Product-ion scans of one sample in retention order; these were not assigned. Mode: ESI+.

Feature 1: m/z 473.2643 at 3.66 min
mz Intensity
59.0631 0.52
149.0232 0.44
391.2808 0.72
401.3484 0.16
410.3436 0.15
419.3625 0.22
423.3458 1.00
436.2897 0.14
436.3449 0.47
473.2686 0.62

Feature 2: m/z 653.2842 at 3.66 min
mz Intensity
391.2830 0.10
401.3452 0.07
410.2784 0.06
423.3447 0.09
436.4129 0.04
473.2462 0.04
478.3874 0.53
597.2216 0.24
636.3362 0.13
653.2816 1.00

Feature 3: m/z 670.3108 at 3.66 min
mz Intensity
478.3830 0.10
541.1564 0.09
597.2198 0.23
636.3292 0.05
653.2820 1.00
670.3075 0.19

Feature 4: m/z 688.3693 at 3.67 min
mz Intensity
478.3893 0.04
541.1554 0.13
597.2213 0.33
653.2839 1.00
670.3096 0.15

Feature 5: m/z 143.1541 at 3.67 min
mz Intensity
59.0628 0.21
59.0741 0.04
60.0472 0.04
84.0833 0.11
101.1055 0.10
143.1525 1.00

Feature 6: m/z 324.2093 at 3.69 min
mz Intensity
59.0531 0.10
149.0223 1.00
150.0246 0.65
151.0281 0.78
206.0956 0.18
207.0987 0.19
279.1705 0.09
281.1636 0.10
289.1984 0.20
317.1099 0.25

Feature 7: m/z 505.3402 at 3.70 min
mz Intensity
59.0626 0.17
267.2708 0.22
324.2318 0.09
341.3061 1.00
355.2563 0.09
359.2069 0.22
359.3188 0.50
359.3714 0.17
376.3359 0.09
505.3437 0.09

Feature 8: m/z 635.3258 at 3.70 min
mz Intensity
219.1761 0.08
267.2709 0.10
341.3019 0.34
359.2112 0.07
359.3175 0.20
359.3695 0.08
505.3396 0.17
523.1934 0.16
579.2687 0.30
635.3240 1.00

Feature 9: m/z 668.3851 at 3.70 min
mz Intensity
219.1749 0.09
341.3036 0.18
359.3137 0.11
467.1348 0.09
505.3358 0.10
523.1992 0.17
579.2646 0.24
635.3234 1.00
651.3522 0.83
668.3855 0.18

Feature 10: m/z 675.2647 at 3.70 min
mz Intensity
341.3073 0.09
353.1880 0.08
467.1349 0.05
523.2108 0.15
579.2649 0.15
595.2918 0.11
635.3267 0.65
651.3578 1.00
668.3810 0.13
675.2692 0.41

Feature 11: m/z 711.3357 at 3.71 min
mz Intensity
59.0623 0.38
341.3051 0.13
359.3221 0.11
407.1424 0.11
579.2735 0.13
635.3297 0.89
651.3600 1.00
668.3709 0.16
675.2666 0.80
711.3368 0.81

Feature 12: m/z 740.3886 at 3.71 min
mz Intensity
88.1121 0.17
523.2025 0.21
579.2633 0.23
635.3306 0.71
651.3616 1.00
668.3786 0.13
675.2556 0.48
675.2825 0.27
711.3385 0.98
740.3981 0.51

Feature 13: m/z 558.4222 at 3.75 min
mz Intensity
307.1076 0.08
363.1701 0.17
419.2388 0.10
449.3370 1.00
475.3049 0.26
492.3322 0.11
492.3589 0.06
492.3997 0.37
541.4011 0.06
558.4197 0.30

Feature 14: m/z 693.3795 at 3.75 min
mz Intensity
302.1477 0.18
363.1705 0.24
413.2591 0.17
414.2715 0.42
415.2721 0.32
449.3403 1.00
475.2970 0.23
492.3999 0.43
558.4217 0.74
693.3822 0.97

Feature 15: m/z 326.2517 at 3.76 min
mz Intensity
59.0513 0.41
88.1126 0.08
175.1348 0.22
285.1585 0.14
291.2096 0.04
303.1803 0.10
308.2563 0.10
309.2271 1.00
309.2840 0.10
326.2491 0.09

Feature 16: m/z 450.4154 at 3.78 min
mz Intensity
59.0627 1.00
60.0651 0.12
60.0824 0.07
309.2263 0.06
343.2640 0.14
347.3170 0.11
395.2675 0.09
395.3905 0.31
412.2934 0.16

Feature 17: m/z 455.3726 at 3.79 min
mz Intensity
343.2619 0.08
347.3155 0.11
395.2675 0.05
395.3908 0.16
412.2917 0.05
413.2636 0.05
414.2706 0.48
450.3430 1.00
450.4191 0.04
455.3671 0.13

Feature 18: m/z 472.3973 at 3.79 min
mz Intensity
395.3864 0.12
412.2857 0.11
413.2697 0.26
414.2708 1.00
423.3456 0.06
433.3912 0.06
450.3399 0.92
455.2695 0.10
455.3127 0.18
455.3749 0.38

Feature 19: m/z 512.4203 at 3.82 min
mz Intensity
133.0835 0.10
177.0911 0.13
293.1967 0.12
310.3101 1.00
327.2007 0.24
397.3360 0.14
411.3528 0.19
411.3861 0.12
428.3514 0.09
512.4202 0.63

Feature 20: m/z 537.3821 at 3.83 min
mz Intensity
177.0888 0.07
310.3105 0.57
327.1991 0.39
385.2946 0.24
403.3058 0.26
411.3851 0.17
495.3968 0.08
512.2921 0.10
512.3409 0.61
512.4116 1.00

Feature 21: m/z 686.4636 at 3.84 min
mz Intensity
149.0223 0.32
167.0330 0.10
205.0854 0.09
279.1574 0.40
391.2828 1.00
512.4164 0.09
537.3618 0.10
686.4660 0.05

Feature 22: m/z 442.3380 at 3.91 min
mz Intensity
311.2916 0.10
351.2905 0.16
371.2017 0.13
385.2964 0.26
385.3346 0.09
402.3224 1.00
402.3909 0.09
425.3144 0.30
425.3649 0.10
442.3398 0.42

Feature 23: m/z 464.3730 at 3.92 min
mz Intensity
74.0973 0.65
351.2877 0.14
371.2086 0.12
375.3261 0.24
385.2970 0.24
402.3250 1.00
425.3114 0.48
442.3397 0.71
442.3919 0.19
464.3776 0.36

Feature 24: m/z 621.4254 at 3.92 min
mz Intensity
59.0629 0.17
351.2932 0.11
385.2988 0.12
385.3323 0.09
402.3211 0.31
425.3116 0.24
442.3377 0.25
464.2862 0.10
464.3719 0.62
621.4249 1.00

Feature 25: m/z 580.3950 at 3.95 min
mz Intensity
119.0846 0.07
301.1422 0.53
302.1432 0.50
312.3253 1.00
334.3103 0.13
467.3270 0.08
484.3324 0.14
484.3539 0.15
484.4297 0.10
563.3826 0.12

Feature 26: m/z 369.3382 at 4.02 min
mz Intensity
59.0622 0.11
88.1151 0.08
163.0735 1.00
301.1370 0.23
343.1546 0.10
360.2020 0.11
360.2520 0.23
360.3262 0.89
360.3615 0.13
369.3411 0.48

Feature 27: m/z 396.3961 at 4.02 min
mz Intensity
59.0621 1.00
101.0596 0.14
163.0746 0.69
343.1508 0.10
360.3315 0.77
360.3666 0.09
369.1970 0.22
369.2970 0.26
369.3251 0.21
369.3718 0.22

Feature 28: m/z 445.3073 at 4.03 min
mz Intensity
163.0724 0.18
303.2884 1.00
360.3202 0.33
369.3146 0.17
396.2496 0.26
396.3898 0.23
423.3839 0.17
440.2915 0.54
440.3259 0.29
440.3619 0.30

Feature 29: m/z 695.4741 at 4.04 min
mz Intensity
219.1729 0.46
445.3038 0.07
478.3903 1.00
580.5376 0.36
678.4511 0.15
695.4764 0.24

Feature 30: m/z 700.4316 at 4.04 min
mz Intensity
219.1738 0.75
445.3151 0.09
478.3893 1.00
482.2596 0.06
580.5392 0.95
622.3843 0.05
678.4494 0.32
695.3607 0.28
695.4932 0.74
700.4285 0.85

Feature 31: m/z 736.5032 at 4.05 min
mz Intensity
219.1743 0.22
478.3891 0.46
580.5379 0.63
678.4435 0.17
695.3533 0.11
695.4810 0.32
695.5470 0.11
700.4351 1.00
700.5374 0.25
736.5067 0.43

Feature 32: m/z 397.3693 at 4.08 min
mz Intensity
59.0628 0.04
256.2619 0.08
303.3062 0.06
309.2255 0.04
321.3155 0.10
324.3267 0.05
326.3409 0.38
338.2192 0.06
338.3398 1.00

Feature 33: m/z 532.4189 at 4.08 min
mz Intensity
259.1522 0.09
303.3087 0.07
313.2735 0.17
321.3141 0.07
326.3424 0.42
338.2211 0.09
338.3417 1.00
397.3020 0.17
497.3840 0.52
532.4142 0.15

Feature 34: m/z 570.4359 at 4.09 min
mz Intensity
177.0913 0.12
203.1253 0.11
259.1531 0.19
313.2721 0.37
326.3439 0.32
338.3431 0.80
497.3868 1.00
532.3723 0.16
532.4238 0.24
570.4278 0.20

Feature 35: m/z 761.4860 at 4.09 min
mz Intensity
179.1062 0.04
219.1738 0.79
688.3969 0.04
744.4599 0.10
761.4864 1.00

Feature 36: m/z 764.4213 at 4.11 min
mz Intensity
219.1739 0.14
220.1777 0.14
221.1801 0.06
222.1805 0.01
393.2960 0.02
394.3031 0.02
546.2610 0.02
579.5334 0.05
747.4509 0.02
764.4250 1.00

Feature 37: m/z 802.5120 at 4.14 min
mz Intensity
59.0627 0.06
391.2860 0.02
392.2885 0.03
393.2907 0.02
782.4133 0.34
800.5005 0.17
800.5991 0.02
802.5121 1.00

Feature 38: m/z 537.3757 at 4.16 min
mz Intensity
259.1909 0.13
371.3159 1.00
388.3404 0.08
458.3569 0.07
458.4227 0.24
537.3787 0.32

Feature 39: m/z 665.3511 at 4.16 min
mz Intensity
119.0856 0.24
133.0648 0.27
237.1632 0.27
279.1231 0.11
371.3163 1.00
388.3503 0.08
458.3522 0.11
458.4208 0.26
537.3768 0.86
665.3467 0.54

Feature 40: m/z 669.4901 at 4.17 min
mz Intensity
59.0634 0.19
237.1627 0.42
279.1214 0.20
371.3172 1.00
537.3740 0.56
537.3980 0.21
665.3489 0.92
665.4476 0.18
665.4841 0.18
669.4884 0.94

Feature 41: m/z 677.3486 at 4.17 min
mz Intensity
59.0623 0.22
279.1135 0.08
371.3129 0.24
458.4179 0.09
537.3797 0.33
665.3412 0.24
665.3654 0.14
665.4070 0.07
669.4843 0.57
677.3514 1.00

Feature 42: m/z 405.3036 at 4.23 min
mz Intensity
57.0714 0.16
59.0614 0.11
71.0871 0.30
127.1481 0.08
149.0229 1.00
261.1488 0.15
275.1638 0.08
279.1586 0.10
293.1909 0.11
405.3037 0.93

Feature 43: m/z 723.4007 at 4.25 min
mz Intensity
589.2842 0.10
619.2963 1.00
636.3267 0.10
636.4492 0.06
723.3976 0.39

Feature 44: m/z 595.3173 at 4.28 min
mz Intensity
119.0850 0.28
120.0877 0.08
284.2973 0.06
309.2297 0.10
325.3119 0.08
326.3409 1.00
400.2529 0.11
400.3787 0.72
578.3955 0.42
595.3110 0.14

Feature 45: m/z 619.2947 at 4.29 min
mz Intensity
325.3097 0.09
326.3424 0.91
383.3614 0.09
400.3786 0.54
578.3932 0.87
595.3014 0.19
595.3339 0.21
595.4189 0.92
595.5096 0.11
619.2922 1.00

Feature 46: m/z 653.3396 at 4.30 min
mz Intensity
184.0721 0.52
326.3454 0.08
400.3761 0.09
447.1685 0.11
578.3904 0.16
595.4184 0.12
619.2983 0.26
647.4465 0.07
647.5137 1.00
653.3360 0.89

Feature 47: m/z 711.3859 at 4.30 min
mz Intensity
59.0623 0.06
184.0723 0.10
447.1672 0.11
595.4122 0.05
619.2900 0.11
619.3159 0.05
647.4662 0.05
647.5121 0.50
653.3423 1.00
711.3919 0.42

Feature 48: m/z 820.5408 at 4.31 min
mz Intensity
184.0724 0.12
447.1764 0.09
578.3904 0.12
619.3043 0.21
647.4380 0.08
647.5114 0.65
653.3414 0.93
711.3922 1.00
711.5476 0.09
820.5439 0.37

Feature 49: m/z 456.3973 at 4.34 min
mz Intensity
191.1419 0.24
287.1653 0.33
343.2272 0.46
389.3429 0.24
399.3463 0.32
415.2762 0.29
416.2704 0.19
416.3137 1.00
439.3706 0.16
456.4031 0.35

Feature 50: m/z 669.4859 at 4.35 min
mz Intensity
59.0631 0.07
343.2233 0.03
389.3403 0.06
415.2744 0.07
416.3171 0.08
439.3772 0.05
439.4110 0.04
456.3213 0.10
456.4073 0.10
669.4878 1.00

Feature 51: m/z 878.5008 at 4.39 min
mz Intensity
312.3252 0.30
693.4856 0.92
878.4988 1.00

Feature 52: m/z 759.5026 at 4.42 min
mz Intensity
177.1268 0.17
219.1737 0.97
350.3413 1.00
742.4830 0.14
759.5110 0.97

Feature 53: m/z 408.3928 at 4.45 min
mz Intensity
149.0226 1.00
167.0330 0.16
279.1593 0.07
391.2829 0.22

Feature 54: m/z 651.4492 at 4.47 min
mz Intensity
198.0872 0.11
219.1764 0.11
301.1441 0.06
413.2660 1.00
416.2524 0.12
438.3845 0.07
607.3178 0.05
607.4107 0.29
607.4650 0.09
651.4474 0.23

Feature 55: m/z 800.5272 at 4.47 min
mz Intensity
198.0852 0.22
219.1742 0.16
391.2912 0.08
392.2936 0.10
413.2668 1.00
416.2489 0.19
607.4041 0.26
651.4435 0.48
651.5261 0.11
800.5273 0.19

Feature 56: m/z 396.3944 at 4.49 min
mz Intensity
59.0619 0.39
163.0746 0.09
303.3020 0.06
321.3158 0.14
338.3431 1.00
360.3229 0.46
396.3913 0.06

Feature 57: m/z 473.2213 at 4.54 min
mz Intensity
147.0200 0.11
165.0306 0.07
229.0026 0.06
305.0345 0.05
361.0973 0.12
417.1594 1.00
473.2227 0.51

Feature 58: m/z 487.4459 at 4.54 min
mz Intensity
147.0192 0.14
147.1160 0.07
165.0307 0.14
210.9906 0.05
229.0023 0.08
305.0351 0.08
361.0966 0.14
417.1596 1.00
473.2202 0.31

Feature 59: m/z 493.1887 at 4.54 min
mz Intensity
147.1159 0.05
159.0795 0.07
165.0303 0.06
223.0507 0.24
241.0618 0.10
305.0318 0.08
361.0952 0.13
417.1596 1.00
473.2209 0.29
493.1905 0.92

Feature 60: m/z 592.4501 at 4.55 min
mz Intensity
159.0814 0.06
223.0518 0.21
241.0615 0.13
287.0252 0.06
305.0331 0.06
361.0954 0.07
417.1592 0.70
473.2242 0.20
493.1917 1.00
592.4510 0.91

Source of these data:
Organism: Mus musculus
Sample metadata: time: 1 year old; material: retinal tissue; sex: male; method: QTOF positive mode
Title: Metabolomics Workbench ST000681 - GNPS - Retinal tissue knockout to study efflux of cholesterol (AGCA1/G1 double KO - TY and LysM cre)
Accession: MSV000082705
